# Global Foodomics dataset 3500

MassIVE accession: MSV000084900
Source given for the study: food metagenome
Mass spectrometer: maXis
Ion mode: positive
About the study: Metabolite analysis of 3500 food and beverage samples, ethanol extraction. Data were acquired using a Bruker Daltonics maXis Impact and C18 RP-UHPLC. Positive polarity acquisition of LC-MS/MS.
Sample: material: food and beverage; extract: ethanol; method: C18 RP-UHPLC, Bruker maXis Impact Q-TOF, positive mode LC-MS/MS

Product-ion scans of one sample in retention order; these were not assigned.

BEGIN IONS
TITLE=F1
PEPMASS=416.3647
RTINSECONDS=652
151.0757 100
150.0687 24
416.3666 20
191.1067 17
152.0808 11
177.0914 7
123.0809 4
205.1237 3
192.1098 2
135.0800 2
164.0842 2
165.0895 2
163.0751 2
END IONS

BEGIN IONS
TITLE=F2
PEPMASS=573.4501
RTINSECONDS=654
573.4504 100
317.2100 15
295.2236 10
571.4392 10
319.2277 6
133.1014 6
157.1036 6
175.1471 5
131.0893 5
318.2166 5
177.0533 5
161.1320 5
199.1471 4
END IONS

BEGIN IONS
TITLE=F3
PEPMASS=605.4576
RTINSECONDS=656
325.2132 100
603.4363 35
603.4996 31
326.2166 29
605.4522 28
602.4846 17
323.2028 12
321.2357 11
262.2527 10
313.2744 8
602.5388 8
135.1177 6
263.2562 5
311.2632 5
109.1047 5
161.1425 5
END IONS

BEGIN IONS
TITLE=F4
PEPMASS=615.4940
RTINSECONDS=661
615.4976 100
321.2404 22
613.4816 9
322.2440 5
218.1891 4
335.1539 4
137.0595 4
321.1994 2
612.4753 2
558.4811 2
425.2127 2
END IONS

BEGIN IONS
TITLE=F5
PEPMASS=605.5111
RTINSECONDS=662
605.5132 100
323.2567 49
603.4956 45
325.2116 33
323.1957 27
603.4421 14
324.2907 13
314.2834 13
326.2141 11
324.2589 9
321.2422 8
602.4939 7
324.2018 7
319.2224 6
165.0894 6
308.2839 6
149.1310 5
322.2501 5
END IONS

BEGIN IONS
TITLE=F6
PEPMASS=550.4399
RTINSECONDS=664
550.4412 100
145.1014 23
216.1747 18
294.2228 15
133.1009 14
190.1592 13
183.1165 12
268.2089 12
159.1176 11
121.1011 11
217.1756 11
173.1370 10
95.0862 9
147.1145 9
197.1326 9
143.0835 9
175.1480 9
458.3741 9
END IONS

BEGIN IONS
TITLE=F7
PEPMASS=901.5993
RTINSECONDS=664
901.5964 100
565.4183 8
707.4550 5
566.4251 5
765.4872 5
87.0456 5
475.2917 4
533.3303 4
591.3703 4
307.2628 4
823.5360 4
899.0972 3
END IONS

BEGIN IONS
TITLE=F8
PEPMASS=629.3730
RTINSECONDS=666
629.3751 100
627.4928 19
626.5123 10
626.4756 7
END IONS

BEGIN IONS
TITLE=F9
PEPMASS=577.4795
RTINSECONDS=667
577.4803 100
452.3643 46
321.2411 18
453.3701 6
322.2456 6
209.1153 2
575.4311 2
186.0666 2
137.1338 2
575.5037 2
END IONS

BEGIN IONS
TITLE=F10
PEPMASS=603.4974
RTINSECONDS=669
603.4958 100
321.2403 17
556.4764 16
601.4823 4
557.4720 3
245.2285 3
322.2496 3
600.4627 2
209.1210 2
263.2368 2
327.2289 2
167.1446 2
254.1931 2
279.2370 2
307.2627 2
558.4568 2
322.2204 1
END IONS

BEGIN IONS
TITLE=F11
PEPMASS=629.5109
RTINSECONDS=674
629.5109 100
321.2413 26
627.4969 15
322.2455 7
319.2271 5
331.2621 2
474.3100 2
586.4368 1
626.4242 1
END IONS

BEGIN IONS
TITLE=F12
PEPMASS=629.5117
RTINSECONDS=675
629.5114 100
321.2414 26
627.4993 24
349.2727 6
322.2375 4
319.2260 3
END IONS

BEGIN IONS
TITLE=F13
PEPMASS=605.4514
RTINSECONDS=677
325.2131 100
605.4487 32
326.2163 17
556.4736 13
603.5068 11
327.2273 6
557.4763 5
263.2379 5
323.1933 4
602.4841 3
328.2367 3
245.2290 2
603.4369 2
END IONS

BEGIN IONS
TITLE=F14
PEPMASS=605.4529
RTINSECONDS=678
325.2125 100
605.4517 42
326.2157 16
556.4724 7
327.2220 6
603.5010 6
323.1956 4
557.4810 3
263.2365 3
245.2228 2
602.5114 2
END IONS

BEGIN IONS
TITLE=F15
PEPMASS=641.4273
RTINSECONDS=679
325.2120 100
605.4498 73
606.4572 27
326.2155 13
583.4698 11
327.2243 5
584.4745 4
607.4612 3
END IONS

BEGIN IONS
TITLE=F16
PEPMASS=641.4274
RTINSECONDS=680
325.2126 100
605.4518 75
606.4553 30
326.2173 12
583.4689 10
607.4594 5
584.4713 5
80.9501 3
END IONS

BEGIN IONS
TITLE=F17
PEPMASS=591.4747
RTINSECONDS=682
591.4752 100
307.2816 21
308.2853 15
306.2824 11
311.2315 7
326.2958 4
589.3918 4
589.4669 3
317.2179 3
137.1360 3
325.2941 2
109.1008 2
163.1481 2
425.2172 2
END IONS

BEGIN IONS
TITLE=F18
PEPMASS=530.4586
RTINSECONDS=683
530.4582 100
512.4467 27
292.2270 7
513.4504 7
390.3741 4
END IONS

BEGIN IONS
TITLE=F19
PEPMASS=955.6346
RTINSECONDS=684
955.6311 100
659.3585 3
707.4584 2
353.2986 2
765.4965 2
699.3873 2
793.5880 2
115.0739 1
314.2769 1
87.0459 1
307.2632 1
533.3317 1
591.3731 1
313.2699 1
649.4058 1
660.3547 1
475.3060 1
592.5414 1
END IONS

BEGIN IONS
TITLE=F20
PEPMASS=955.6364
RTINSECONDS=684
955.6328 100
659.3553 4
353.3083 3
313.2743 2
765.4982 2
699.3922 2
591.3768 2
707.4580 2
660.3781 2
475.2900 2
314.2742 2
533.3384 2
649.4036 1
593.5429 1
823.5352 1
417.2434 1
793.5751 1
700.3901 1
END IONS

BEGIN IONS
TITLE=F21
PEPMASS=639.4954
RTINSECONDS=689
639.4938 100
327.2229 3
323.1988 2
636.5131 2
END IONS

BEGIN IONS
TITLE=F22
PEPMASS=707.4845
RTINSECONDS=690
639.4958 100
640.5002 45
641.5024 14
669.4069 2
END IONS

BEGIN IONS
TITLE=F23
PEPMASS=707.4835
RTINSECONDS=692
639.4965 100
640.4993 47
641.4985 12
551.3264 4
END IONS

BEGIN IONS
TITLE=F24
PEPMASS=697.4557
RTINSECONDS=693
639.4964 100
640.5023 48
80.9486 24
82.9472 8
695.5390 7
641.5079 6
645.3648 5
END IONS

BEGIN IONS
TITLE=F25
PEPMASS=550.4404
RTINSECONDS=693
550.4417 100
216.1745 25
119.0868 17
458.3782 14
294.2205 13
190.1634 13
171.1189 9
268.2040 9
159.1144 9
459.3901 9
212.1437 8
347.2735 7
105.0706 7
213.1620 7
143.0834 7
173.1384 7
145.0981 6
END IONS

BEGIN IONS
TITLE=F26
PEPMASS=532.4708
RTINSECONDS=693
532.4760 100
514.4584 10
515.4739 8
530.4564 5
END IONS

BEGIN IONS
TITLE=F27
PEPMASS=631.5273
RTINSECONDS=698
631.5274 100
629.5122 63
321.2450 20
323.2537 12
217.1214 7
628.5195 4
END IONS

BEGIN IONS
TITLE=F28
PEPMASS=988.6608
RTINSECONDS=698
988.6603 100
307.2621 9
200.1258 6
649.4105 6
533.3290 6
986.6991 5
591.3757 5
823.5385 5
639.4959 4
END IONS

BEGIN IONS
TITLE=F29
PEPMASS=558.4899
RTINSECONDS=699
558.4882 100
540.4785 8
541.4807 5
555.4407 2
299.1962 1
402.3704 1
294.2453 1
133.1025 1
327.2288 1
542.4802 1
556.4396 1
273.1823 1
277.2187 1
END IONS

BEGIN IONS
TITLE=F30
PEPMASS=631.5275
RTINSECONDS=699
631.5286 100
629.5118 20
323.2590 13
321.2381 13
628.5259 6
217.1215 5
324.2592 4
322.2483 4
165.0895 4
556.4795 3
331.2580 2
END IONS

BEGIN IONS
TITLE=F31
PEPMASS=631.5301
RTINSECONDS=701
631.5270 100
629.5164 36
321.2388 25
628.5284 18
349.2734 8
323.2522 7
556.4763 4
538.4747 4
322.2434 4
119.0856 3
END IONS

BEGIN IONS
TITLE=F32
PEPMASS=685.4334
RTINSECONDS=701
685.4382 100
307.2623 15
359.1576 5
END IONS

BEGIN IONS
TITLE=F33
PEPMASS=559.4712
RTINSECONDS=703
559.4713 100
303.2287 7
540.4805 3
263.2386 2
541.4768 2
304.2338 2
279.2309 2
121.1027 1
133.1004 1
END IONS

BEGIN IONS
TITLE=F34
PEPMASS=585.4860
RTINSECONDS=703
585.4855 100
326.2139 11
325.2120 8
582.4546 7
303.2286 6
302.2169 5
301.2104 4
305.2457 2
583.4651 2
327.2191 2
135.0056 2
583.2872 1
304.2262 1
581.4437 1
END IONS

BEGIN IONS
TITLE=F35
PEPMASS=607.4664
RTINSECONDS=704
327.2273 100
325.2122 93
607.4684 77
326.2148 24
328.2304 21
605.5122 7
329.2368 3
605.4261 3
END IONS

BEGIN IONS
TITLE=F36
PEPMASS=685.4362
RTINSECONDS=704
685.4359 100
END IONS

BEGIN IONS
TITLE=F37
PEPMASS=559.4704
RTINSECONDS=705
559.4700 100
540.4791 9
263.2398 6
303.2306 6
245.2263 5
97.1026 4
165.1280 3
109.0993 3
304.2325 3
163.1482 3
135.1144 3
247.2428 3
179.1425 3
191.1754 3
END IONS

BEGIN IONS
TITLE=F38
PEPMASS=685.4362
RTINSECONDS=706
685.4360 100
END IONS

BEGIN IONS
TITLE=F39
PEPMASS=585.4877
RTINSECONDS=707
585.4871 100
301.2112 6
582.4362 6
583.4198 4
END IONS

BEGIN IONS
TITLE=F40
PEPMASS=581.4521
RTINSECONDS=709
325.2126 100
301.2129 67
581.4536 56
326.2136 24
302.2159 13
303.2268 2
327.2120 2
END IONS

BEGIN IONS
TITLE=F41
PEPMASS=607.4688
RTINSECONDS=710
325.2114 100
327.2272 86
607.4685 77
326.2154 22
328.2300 22
605.4177 3
604.5064 2
END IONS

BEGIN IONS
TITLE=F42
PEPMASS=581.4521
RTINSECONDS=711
325.2122 100
301.2119 51
581.4505 43
326.2166 21
303.2272 8
302.2170 8
305.2468 4
301.1604 3
578.6620 2
END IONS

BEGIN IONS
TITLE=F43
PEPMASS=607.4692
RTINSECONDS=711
325.2116 100
327.2274 91
607.4683 79
326.2143 20
328.2323 17
605.4232 3
604.5024 3
308.2912 2
306.2787 2
605.4957 2
END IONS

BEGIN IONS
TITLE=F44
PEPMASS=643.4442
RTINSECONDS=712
325.2134 100
607.4663 86
327.2285 57
608.4687 41
585.4839 21
326.2142 15
328.2328 11
609.4831 9
582.4522 8
586.4878 6
640.4121 6
581.4531 6
560.4754 6
607.3934 4
80.9468 4
301.1985 4
END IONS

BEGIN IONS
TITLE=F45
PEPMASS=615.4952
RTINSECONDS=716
615.4954 100
559.5173 8
560.5151 3
END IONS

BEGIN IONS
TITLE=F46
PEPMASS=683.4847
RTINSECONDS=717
615.4971 100
616.4993 45
617.5067 7
90.9779 4
END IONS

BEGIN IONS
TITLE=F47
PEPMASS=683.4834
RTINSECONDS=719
615.4961 100
616.5002 46
617.5034 6
90.9779 6
616.4314 3
615.3964 3
325.2088 2
495.2655 2
607.4101 2
END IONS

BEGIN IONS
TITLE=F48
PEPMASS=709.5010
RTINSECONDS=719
641.5116 100
642.5142 48
643.5192 10
705.8002 10
706.4747 6
706.1324 6
END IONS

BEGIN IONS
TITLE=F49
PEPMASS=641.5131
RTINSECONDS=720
641.5108 100
639.3659 4
311.2917 3
END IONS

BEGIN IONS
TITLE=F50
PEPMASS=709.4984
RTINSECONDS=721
641.5109 100
642.5141 48
643.5195 11
706.1280 9
705.7971 6
90.9772 4
706.4695 3
327.2254 2
END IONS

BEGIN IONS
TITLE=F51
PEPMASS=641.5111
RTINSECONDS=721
641.5117 100
639.4118 4
END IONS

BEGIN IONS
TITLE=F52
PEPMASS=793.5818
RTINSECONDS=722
793.5822 100
497.3080 9
537.3400 4
641.5145 3
498.3124 2
313.2787 2
642.5153 2
353.3060 1
END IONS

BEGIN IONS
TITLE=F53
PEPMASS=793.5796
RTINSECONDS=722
793.5802 100
497.3077 9
537.3416 3
498.3209 3
313.2728 3
641.5070 2
631.5275 1
538.3428 1
791.5969 1
475.3191 1
END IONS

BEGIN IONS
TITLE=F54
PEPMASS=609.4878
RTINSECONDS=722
609.4854 100
329.2448 23
313.2764 17
353.3101 12
591.5276 7
314.2748 6
115.9644 6
END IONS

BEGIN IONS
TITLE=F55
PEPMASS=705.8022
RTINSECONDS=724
705.7964 100
641.5133 80
642.5151 17
422.2481 12
690.1248 9
690.7940 7
423.2613 6
475.2743 6
690.4634 6
510.3279 5
551.3323 5
452.2827 5
703.4860 5
END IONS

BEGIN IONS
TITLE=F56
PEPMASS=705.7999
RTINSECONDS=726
641.5131 100
705.7988 47
642.5165 29
702.5934 11
703.6088 7
481.3053 4
90.9795 4
394.2427 4
453.2868 3
643.5135 3
690.4577 3
703.5526 3
642.3874 3
510.3271 3
703.5034 3
361.2746 3
475.2892 3
649.3959 3
END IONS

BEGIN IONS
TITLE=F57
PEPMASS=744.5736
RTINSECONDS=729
676.5842 100
677.5878 51
678.5939 11
698.5537 5
699.5635 3
679.5880 3
741.5640 3
END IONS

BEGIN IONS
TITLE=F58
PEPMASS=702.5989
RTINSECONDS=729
702.6011 100
690.7974 4
642.5182 4
699.4553 3
END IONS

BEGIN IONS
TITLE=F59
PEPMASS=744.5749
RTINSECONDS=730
676.5887 100
677.5912 48
678.5945 11
425.2170 4
698.5742 3
END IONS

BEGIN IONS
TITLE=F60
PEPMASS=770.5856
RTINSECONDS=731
702.5994 100
703.5987 35
704.6095 15
641.5099 5
724.5900 4
769.0707 4
END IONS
